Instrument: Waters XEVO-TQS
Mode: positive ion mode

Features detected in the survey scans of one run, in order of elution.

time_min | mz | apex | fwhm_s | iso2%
7.60 | 155.318 | 3.7e7 | 18 | -
7.60 | 155.255 | 3.7e7 | 18 | -
7.60 | 84.338 | 3.7e7 | 24 | -
7.60 | 172.148 | 3.6e7 | 20 | -
7.60 | 172.085 | 3.6e7 | 20 | -
7.60 | 171.959 | 3.6e7 | 20 | -
7.60 | 449.659 | 3.5e7 | 18 | -
7.60 | 449.722 | 3.5e7 | 20 | -
7.60 | 172.337 | 3.4e7 | 18 | -
7.60 | 172.274 | 3.4e7 | 20 | -
7.60 | 154.687 | 3.3e7 | 20 | -
7.60 | 155.381 | 3.3e7 | 18 | -
7.60 | 154.624 | 2.9e7 | 18 | -
7.60 | 94.613 | 2.8e7 | 28 | -
7.60 | 171.644 | 2.7e7 | 18 | -
7.60 | 154.561 | 2.6e7 | 18 | -
7.60 | 187.906 | 2.5e7 | 24 | -
7.60 | 84.401 | 2.5e7 | 24 | -
7.60 | 279.932 | 2.5e7 | 32 | -
7.60 | 188.411 | 2.3e7 | 16 | -
7.60 | 279.995 | 2.1e7 | 48 | -
7.60 | 452.180 | 2.1e7 | 18 | -
7.60 | 280.058 | 2.1e7 | 48 | -
7.60 | 280.310 | 2.1e7 | 48 | -
7.60 | 279.869 | 2.0e7 | 46 | -
7.60 | 319.891 | 2.0e7 | 34 | -
7.60 | 280.373 | 2.0e7 | 30 | -
7.64 | 84.023 | 5.4e7 | 28 | -
7.64 | 84.212 | 4.7e7 | 28 | -
7.64 | 83.581 | 3.8e7 | 22 | -
7.64 | 149.140 | 3.2e7 | 16 | -
7.64 | 149.077 | 3.2e7 | 18 | -
7.64 | 148.888 | 3.1e7 | 20 | -
7.64 | 149.014 | 3.1e7 | 18 | -
7.64 | 171.707 | 3.0e7 | 18 | -
7.64 | 149.203 | 3.0e7 | 18 | -
7.64 | 148.951 | 2.9e7 | 20 | -
7.64 | 148.825 | 2.8e7 | 18 | -
7.64 | 148.762 | 2.7e7 | 18 | -
7.64 | 148.699 | 2.7e7 | 20 | -
